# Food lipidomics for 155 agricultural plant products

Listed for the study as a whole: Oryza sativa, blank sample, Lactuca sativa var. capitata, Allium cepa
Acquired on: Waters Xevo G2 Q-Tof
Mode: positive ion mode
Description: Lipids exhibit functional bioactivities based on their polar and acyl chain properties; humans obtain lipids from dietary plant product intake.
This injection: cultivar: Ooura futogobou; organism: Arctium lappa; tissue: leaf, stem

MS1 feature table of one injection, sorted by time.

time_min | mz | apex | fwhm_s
7.00 | 608.6036 | 3.0e2 | 6
7.01 | 714.5101 | 1.1e3 | 3
7.01 | 1467.9897 | 9.1e2 | 2
7.01 | 149.9325 | 8.6e2 | 8
7.01 | 581.4652 | 8.2e2 | 3
7.01 | 1440.9863 | 6.5e2 | 1
7.01 | 895.5252 | 5.6e2 | 2
7.01 | 756.5660 | 5.1e2 | 3
7.01 | 786.6131 | 4.2e2 | 3
7.01 | 576.5134 | 4.0e2 | 2
7.01 | 1447.9248 | 2.9e2 | 4
7.01 | 149.0216 | 8.4e2 | 5
7.01 | 563.5344 | 8.3e2 | 3
7.01 | 596.4841 | 5.7e2 | 5
7.01 | 553.5371 | 5.3e2 | 4
7.02 | 536.5094 | 1.4e3 | 3
7.02 | 190.9576 | 6.9e2 | 5
7.02 | 129.1032 | 6.7e2 | 2
7.02 | 716.5239 | 4.9e2 | 7
7.02 | 894.5390 | 7.8e2 | 4
7.02 | 870.6886 | 5.9e2 | 5
7.03 | 1469.9399 | 7.7e2 | 5
7.03 | 691.5056 | 5.4e2 | 3
7.03 | 692.5191 | 4.0e2 | 3
7.03 | 769.6539 | 3.9e2 | 5
7.04 | 552.5449 | 7.2e2 | 3
7.04 | 1463.0061 | 4.6e2 | 2
7.04 | 898.7011 | 3.6e2 | 1
7.04 | 507.4710 | 3.6e2 | 5
7.04 | 909.5324 | 3.1e2 | 2
7.05 | 782.5769 | 1.0e3 | 15
7.05 | 747.6201 | 7.8e2 | 3
7.05 | 1447.9850 | 5.8e2 | 3
7.05 | 392.2841 | 4.2e2 | 4
7.05 | 599.5117 | 4.2e2 | 3
7.05 | 279.1564 | 3.7e2 | 3
7.06 | 690.5026 | 1.4e3 | 19
7.06 | 549.5357 | 1.1e3 | 5
7.06 | 941.6524 | 8.1e2 | 6
7.06 | 580.5563 | 7.7e2 | 3
7.06 | 1463.9938 | 6.8e2 | 6
7.06 | 719.4589 | 3.6e2 | 5
7.06 | 1471.9720 | 3.5e2 | 4
7.06 | 713.4990 | 3.1e2 | 4
7.06 | 577.5560 | 2.9e2 | 9
7.06 | 873.6039 | 8.5e2 | 5
7.06 | 688.4777 | 8.1e2 | 3
7.07 | 596.4929 | 5.8e2 | 6
7.07 | 1447.9609 | 5.7e2 | 4
7.07 | 1462.9881 | 4.6e2 | 3
7.07 | 897.5149 | 4.3e2 | 4
7.07 | 587.5403 | 4.2e2 | 5
7.08 | 712.4895 | 8.7e2 | 12
7.08 | 889.7322 | 6.9e2 | 5
7.08 | 889.7875 | 5.3e2 | 4
7.08 | 237.1089 | 4.6e2 | 3
7.08 | 511.5380 | 2.9e2 | 6
7.08 | 634.6126 | 2.8e2 | 4
7.09 | 882.6913 | 1.2e3 | 4
7.09 | 883.7146 | 8.4e2 | 5
7.09 | 1449.9856 | 6.8e2 | 12
7.09 | 198.0867 | 6.6e2 | 4
7.09 | 780.5580 | 5.1e2 | 8
7.09 | 827.6864 | 5.1e2 | 4
7.09 | 331.1875 | 4.2e2 | 4
7.09 | 896.7090 | 3.2e2 | 4
7.09 | 898.7434 | 2.9e2 | 5
7.10 | 893.5507 | 9.6e2 | 9
7.10 | 882.7268 | 6.3e2 | 6
7.10 | 842.6767 | 5.8e2 | 3
7.10 | 942.6469 | 4.5e2 | 8
7.10 | 549.5063 | 3.7e2 | 4
7.10 | 217.1967 | 3.7e2 | 6
7.10 | 167.0348 | 3.6e2 | 3
7.10 | 943.7572 | 3.5e2 | 5
7.10 | 886.6874 | 3.4e2 | 6
7.12 | 928.7387 | 1.2e3 | 3
7.12 | 698.5900 | 7.2e2 | 3
7.12 | 1469.0523 | 6.2e2 | 6
7.12 | 263.1279 | 3.9e2 | 4
7.12 | 177.1667 | 3.7e2 | 9
7.12 | 833.5649 | 3.2e2 | 4
7.12 | 868.6664 | 3.2e2 | 4
7.13 | 826.6707 | 7.6e2 | 3
7.13 | 576.5479 | 6.5e2 | 2
7.13 | 868.6896 | 4.8e2 | 7
7.13 | 203.1792 | 3.2e2 | 4
7.13 | 871.7104 | 3.1e2 | 7
7.14 | 493.5026 | 9.8e2 | 7
7.14 | 873.5629 | 9.7e2 | 9
7.14 | 895.5388 | 5.2e2 | 7
7.14 | 818.6100 | 5.0e2 | 7
7.15 | 1462.9598 | 6.8e2 | 3
7.15 | 691.4993 | 4.9e2 | 6
7.15 | 957.8200 | 4.8e2 | 4
7.15 | 553.4497 | 4.7e2 | 5
7.15 | 833.5960 | 4.6e2 | 4
7.15 | 547.5172 | 3.8e2 | 4
7.15 | 494.4940 | 3.4e2 | 4
7.15 | 689.4988 | 3.1e2 | 3
7.16 | 889.7588 | 6.9e2 | 4
7.16 | 565.5502 | 5.2e2 | 7
7.16 | 892.5386 | 5.1e2 | 9
7.16 | 713.5067 | 4.4e2 | 4
7.16 | 697.4817 | 3.6e2 | 13
7.16 | 510.5286 | 8.2e2 | 7
7.16 | 580.4602 | 5.8e2 | 6
7.16 | 780.5486 | 4.7e2 | 4
7.16 | 956.8396 | 4.3e2 | 4
7.17 | 932.7727 | 8.2e2 | 3
7.17 | 931.7536 | 7.5e2 | 4
7.18 | 695.4612 | 4.1e2 | 6
7.18 | 537.4560 | 3.6e2 | 3
7.19 | 873.5854 | 1.2e3 | 16
7.19 | 907.5301 | 7.6e2 | 4
7.19 | 585.5150 | 7.2e2 | 3
7.19 | 1036.8539 | 5.7e2 | 2
7.19 | 759.5706 | 5.7e2 | 4
7.19 | 932.7296 | 4.0e2 | 3
7.19 | 511.5275 | 3.4e2 | 3
7.19 | 716.5313 | 3.2e2 | 3
7.19 | 128.1069 | 3.0e2 | 6
7.19 | 888.7575 | 5.8e2 | 4
7.19 | 1462.9811 | 4.7e2 | 4
7.19 | 903.0362 | 4.2e2 | 5
7.19 | 279.1591 | 2.9e2 | 6
7.20 | 147.9334 | 9.4e2 | 2
7.20 | 901.0277 | 8.0e2 | 3
7.20 | 409.3869 | 5.1e2 | 7
7.20 | 760.5804 | 4.9e2 | 4
7.20 | 783.5806 | 4.4e2 | 2
7.20 | 129.1016 | 3.2e2 | 4
7.20 | 767.6590 | 1.4e3 | 2
7.20 | 900.5260 | 5.1e2 | 2
7.20 | 622.6134 | 4.5e2 | 3
7.20 | 621.5969 | 3.7e2 | 4
7.20 | 1471.9839 | 3.3e2 | 4
7.20 | 519.5196 | 3.1e2 | 1
7.21 | 576.5094 | 8.4e2 | 2
7.21 | 715.5048 | 6.4e2 | 6
7.21 | 494.5008 | 5.4e2 | 2
7.21 | 900.5469 | 5.1e2 | 6
7.21 | 688.4942 | 5.0e2 | 5
7.21 | 870.6963 | 4.1e2 | 2
7.21 | 902.0409 | 1.0e3 | 5
7.21 | 698.6768 | 9.9e2 | 2
7.21 | 170.1240 | 4.9e2 | 3
7.21 | 888.7235 | 4.3e2 | 2
7.21 | 889.7732 | 3.5e2 | 2
7.21 | 712.5014 | 1.3e3 | 4
7.21 | 893.5355 | 9.2e2 | 5
7.21 | 1080.9010 | 7.5e2 | 1
7.21 | 784.5853 | 7.3e2 | 3
7.21 | 535.5165 | 6.8e2 | 3
7.21 | 858.5331 | 5.9e2 | 2
7.21 | 1449.9608 | 4.1e2 | 7
7.21 | 608.5963 | 3.7e2 | 4
7.21 | 519.5133 | 3.6e2 | 2
7.21 | 547.5131 | 3.5e2 | 2
7.21 | 896.5428 | 2.8e2 | 6
7.22 | 893.5521 | 1.2e3 | 3
7.22 | 759.5811 | 8.2e2 | 2
7.22 | 298.2741 | 5.8e2 | 2
7.22 | 889.5532 | 4.6e2 | 2
7.22 | 714.5105 | 1.4e3 | 4
7.22 | 147.9302 | 8.2e2 | 6
7.22 | 536.5276 | 4.8e2 | 2
7.22 | 601.5026 | 4.7e2 | 2
7.22 | 171.1386 | 3.7e2 | 2
7.22 | 889.7131 | 3.6e2 | 3
7.22 | 727.6683 | 3.2e2 | 3
7.22 | 585.5199 | 3.1e2 | 4
7.23 | 190.9565 | 9.3e2 | 7
7.23 | 716.5156 | 4.1e2 | 3
7.23 | 894.5513 | 6.2e2 | 12
7.23 | 691.5134 | 5.6e2 | 8
7.23 | 565.5250 | 4.2e2 | 3
7.23 | 1039.8915 | 4.0e2 | 3
7.23 | 689.4835 | 3.8e2 | 3
7.24 | 890.0404 | 3.3e2 | 4
7.24 | 536.5500 | 3.3e2 | 2
7.25 | 782.5658 | 1.1e3 | 10
7.25 | 596.4914 | 7.3e2 | 7
7.25 | 425.3730 | 4.2e2 | 7
7.25 | 551.4253 | 3.1e2 | 3
7.25 | 713.5006 | 6.2e2 | 2
7.25 | 1470.0627 | 5.6e2 | 1
7.25 | 552.4292 | 3.1e2 | 4
7.26 | 169.1359 | 6.5e2 | 1
7.26 | 118.0849 | 5.6e2 | 2
7.26 | 915.7799 | 5.4e2 | 5
7.26 | 1450.9721 | 4.9e2 | 3
7.26 | 747.6085 | 4.0e2 | 2
7.26 | 652.4087 | 3.6e2 | 3
7.26 | 756.5670 | 3.6e2 | 5
7.26 | 427.3810 | 3.5e2 | 5
7.26 | 129.1036 | 3.6e2 | 4
7.26 | 915.5458 | 2.9e2 | 5
7.27 | 758.5753 | 1.3e3 | 6
7.27 | 653.4058 | 8.2e2 | 4
7.27 | 1021.3164 | 3.3e2 | 2
7.27 | 1464.0044 | 3.3e2 | 5
7.27 | 575.5533 | 2.8e2 | 2
7.27 | 653.4169 | 5.3e2 | 4
7.27 | 425.3845 | 5.3e2 | 2
7.27 | 621.5923 | 4.3e2 | 3
7.27 | 409.3797 | 3.3e2 | 1
7.27 | 575.5225 | 3.1e2 | 5
7.28 | 715.5019 | 1.0e3 | 3
7.28 | 783.5677 | 5.6e2 | 5
7.28 | 840.7139 | 3.3e2 | 2
7.28 | 1062.8731 | 3.3e2 | 3
7.28 | 1470.9653 | 2.8e2 | 2
7.28 | 149.9301 | 8.7e2 | 3
7.28 | 983.2722 | 7.6e2 | 3
7.28 | 188.9619 | 7.2e2 | 2
7.28 | 760.5954 | 5.2e2 | 2
7.28 | 863.6075 | 3.2e2 | 2
7.29 | 651.4092 | 7.2e2 | 4
7.29 | 894.5390 | 6.6e2 | 3
7.29 | 207.1600 | 4.8e2 | 5
7.29 | 1039.9157 | 4.8e2 | 2
7.29 | 916.5451 | 3.8e2 | 2
7.29 | 1004.8433 | 3.5e2 | 1
7.29 | 892.5481 | 3.3e2 | 7
7.29 | 982.2813 | 1.3e3 | 4
7.29 | 981.2893 | 1.2e3 | 4
7.29 | 207.1543 | 2.9e2 | 3
7.30 | 907.5475 | 4.0e2 | 2
7.30 | 589.5581 | 3.8e2 | 5
7.30 | 915.5265 | 3.2e2 | 2
7.30 | 980.2890 | 1.1e3 | 4
7.30 | 748.6112 | 6.2e2 | 2
7.30 | 890.0605 | 4.4e2 | 3
7.30 | 241.1988 | 3.7e2 | 3
7.30 | 622.6202 | 3.4e2 | 3
7.30 | 391.2843 | 1.3e3 | 12
7.30 | 891.7284 | 6.1e2 | 3
7.30 | 756.5494 | 5.8e2 | 2
7.30 | 984.2885 | 4.5e2 | 2
7.30 | 171.1488 | 4.2e2 | 6
7.30 | 1463.9791 | 3.1e2 | 9
7.31 | 1003.8526 | 7.3e2 | 2
7.31 | 691.4983 | 4.5e2 | 2
7.31 | 1079.9278 | 3.5e2 | 3
7.31 | 139.1205 | 3.2e2 | 8
7.31 | 1081.9373 | 2.9e2 | 4
7.31 | 890.0445 | 9.9e2 | 3
7.31 | 873.5777 | 9.7e2 | 3
7.31 | 747.5937 | 6.9e2 | 2
7.31 | 889.5237 | 5.7e2 | 1
7.31 | 747.6319 | 4.7e2 | 4
7.31 | 169.1267 | 3.5e2 | 4
7.31 | 914.8060 | 3.2e2 | 4
7.32 | 1468.0024 | 1.3e3 | 5
7.32 | 149.0232 | 9.3e2 | 6
7.32 | 1469.0599 | 5.8e2 | 2
7.32 | 717.5226 | 5.2e2 | 3
7.32 | 760.5990 | 4.4e2 | 3
7.32 | 552.4378 | 4.3e2 | 2
7.32 | 981.2788 | 1.2e3 | 1
7.32 | 147.9321 | 1.2e3 | 7
7.32 | 1038.8842 | 1.1e3 | 12
7.32 | 170.1299 | 1.0e3 | 21
7.32 | 465.5036 | 7.3e2 | 4
7.32 | 713.4845 | 4.9e2 | 2
7.32 | 716.5112 | 3.5e2 | 4
7.32 | 870.6814 | 3.5e2 | 4
7.33 | 1080.9224 | 5.0e2 | 3
7.33 | 536.5078 | 4.1e2 | 2
7.34 | 652.4147 | 4.1e2 | 1
7.34 | 786.5853 | 3.9e2 | 5
7.34 | 758.3961 | 2.9e2 | 2
7.34 | 891.7458 | 8.9e2 | 4
7.34 | 712.4854 | 8.5e2 | 9
7.34 | 589.5485 | 4.9e2 | 4
7.34 | 780.5377 | 4.7e2 | 5
7.34 | 892.7237 | 4.6e2 | 2
7.34 | 682.6381 | 4.0e2 | 2
7.35 | 714.5095 | 1.4e3 | 4
7.35 | 1469.0333 | 1.1e3 | 13
7.35 | 688.4865 | 5.2e2 | 13
7.35 | 653.4044 | 3.9e2 | 5
7.35 | 895.5421 | 3.3e2 | 4
7.35 | 1462.9647 | 3.2e2 | 2
7.35 | 1039.8926 | 1.1e3 | 3
7.35 | 712.5145 | 6.3e2 | 7
7.35 | 651.3976 | 4.9e2 | 4
7.35 | 783.5729 | 4.8e2 | 7
7.35 | 521.5139 | 4.0e2 | 3
7.35 | 890.5442 | 3.6e2 | 3
7.36 | 535.5086 | 6.2e2 | 9
7.36 | 780.5509 | 6.0e2 | 3
7.36 | 617.5832 | 5.1e2 | 9
7.36 | 813.6660 | 4.1e2 | 3
7.36 | 507.4911 | 3.3e2 | 4
7.37 | 665.6304 | 1.3e3 | 4
7.37 | 550.5532 | 8.6e2 | 5
7.37 | 338.3380 | 7.0e2 | 4
7.37 | 1466.0274 | 5.9e2 | 13
7.37 | 750.7396 | 4.8e2 | 5
7.38 | 873.5910 | 7.6e2 | 14
7.38 | 1040.8856 | 6.0e2 | 5
7.38 | 874.5814 | 3.0e2 | 3
7.39 | 920.2986 | 4.9e2 | 3
7.39 | 191.1763 | 4.7e2 | 4
7.39 | 552.5370 | 4.7e2 | 3
7.39 | 125.1065 | 3.8e2 | 10
7.39 | 922.3053 | 3.1e2 | 4
7.40 | 410.3786 | 1.2e3 | 5
7.40 | 1464.9759 | 1.1e3 | 3
7.40 | 716.5270 | 4.8e2 | 8
7.40 | 338.3440 | 4.4e2 | 7
7.40 | 652.4008 | 4.2e2 | 6
7.40 | 697.4969 | 3.3e2 | 8
7.40 | 427.3814 | 3.0e2 | 8
7.40 | 1450.0163 | 2.9e2 | 5
7.41 | 496.5469 | 4.7e2 | 7
7.41 | 784.5630 | 4.1e2 | 4
7.41 | 536.5248 | 3.9e2 | 4
7.43 | 147.9283 | 9.2e2 | 4
7.43 | 170.1318 | 6.2e2 | 6
7.43 | 1449.9683 | 3.5e2 | 9
7.43 | 1452.0177 | 3.4e2 | 7
7.43 | 786.5997 | 2.9e2 | 6
7.44 | 897.7058 | 5.3e2 | 4
7.44 | 760.5827 | 4.7e2 | 11
7.44 | 693.6625 | 4.2e2 | 5
7.44 | 496.5369 | 3.9e2 | 8
7.44 | 446.3835 | 3.2e2 | 7
7.46 | 539.5478 | 6.8e2 | 7
7.46 | 1470.0331 | 5.8e2 | 11
7.46 | 692.5281 | 5.7e2 | 5
7.47 | 177.1623 | 8.5e2 | 5
7.47 | 583.4294 | 6.3e2 | 6
7.47 | 1181.7666 | 6.2e2 | 4
7.47 | 536.5097 | 5.3e2 | 4
7.47 | 1179.7958 | 4.0e2 | 5
7.47 | 1462.9768 | 3.5e2 | 11
7.47 | 646.3407 | 2.9e2 | 9
7.48 | 643.3389 | 6.9e2 | 7
7.48 | 1180.7815 | 6.7e2 | 5
7.48 | 756.5529 | 5.0e2 | 7
7.48 | 716.5105 | 4.9e2 | 4
7.48 | 279.1579 | 4.4e2 | 16
7.49 | 551.4259 | 6.4e2 | 5
7.49 | 537.3689 | 5.8e2 | 7
7.49 | 580.4214 | 3.5e2 | 15
7.49 | 896.5507 | 3.4e2 | 5
7.49 | 1039.8833 | 3.4e2 | 6
7.50 | 413.3161 | 6.6e2 | 10
7.50 | 752.6383 | 5.6e2 | 5
7.50 | 1469.0614 | 5.3e2 | 4
7.50 | 543.4866 | 5.1e2 | 5
7.50 | 425.3708 | 4.8e2 | 5
7.50 | 618.5906 | 3.6e2 | 8
7.51 | 782.6360 | 1.3e3 | 5
7.51 | 619.6387 | 1.0e3 | 6
7.51 | 780.5476 | 8.0e2 | 13
7.51 | 880.7295 | 6.3e2 | 3
7.51 | 876.7928 | 6.2e2 | 4
7.51 | 921.7577 | 4.2e2 | 10
7.51 | 1180.8134 | 3.8e2 | 5
7.51 | 175.1457 | 2.9e2 | 6
7.51 | 111.0943 | 2.8e2 | 5
7.51 | 561.5202 | 2.8e2 | 5
7.52 | 534.4185 | 1.2e3 | 9
7.52 | 783.6521 | 9.8e2 | 5
7.52 | 552.4250 | 4.7e2 | 10
7.52 | 907.5224 | 4.7e2 | 3
7.52 | 942.8178 | 4.7e2 | 5
7.52 | 522.5201 | 4.6e2 | 6
7.53 | 834.7751 | 6.8e2 | 5
7.53 | 536.3646 | 5.0e2 | 6
7.53 | 691.5258 | 4.0e2 | 3
7.53 | 895.5508 | 3.9e2 | 13
7.53 | 547.5223 | 3.5e2 | 2
7.53 | 597.4388 | 3.1e2 | 6
7.53 | 875.7993 | 3.0e2 | 11
7.54 | 834.7562 | 6.2e2 | 7
7.54 | 842.7355 | 5.9e2 | 5
7.54 | 539.5683 | 5.6e2 | 7
7.54 | 784.5851 | 4.4e2 | 5
7.55 | 712.4881 | 1.0e3 | 15
7.55 | 893.5420 | 8.3e2 | 12
7.55 | 822.7977 | 5.2e2 | 9
7.55 | 767.6869 | 4.7e2 | 4
7.55 | 410.3925 | 4.6e2 | 5
7.55 | 540.4657 | 3.8e2 | 2
7.55 | 673.4834 | 3.8e2 | 7
7.55 | 799.7278 | 3.2e2 | 10
7.56 | 691.5007 | 7.1e2 | 6
7.56 | 544.4949 | 5.8e2 | 4
7.56 | 835.7744 | 5.6e2 | 5
7.57 | 190.9589 | 1.1e3 | 8
7.57 | 269.2239 | 6.2e2 | 10
7.57 | 457.3835 | 4.3e2 | 6
7.57 | 597.5031 | 4.0e2 | 8
7.57 | 1465.0395 | 3.8e2 | 14
7.57 | 443.3617 | 3.6e2 | 5
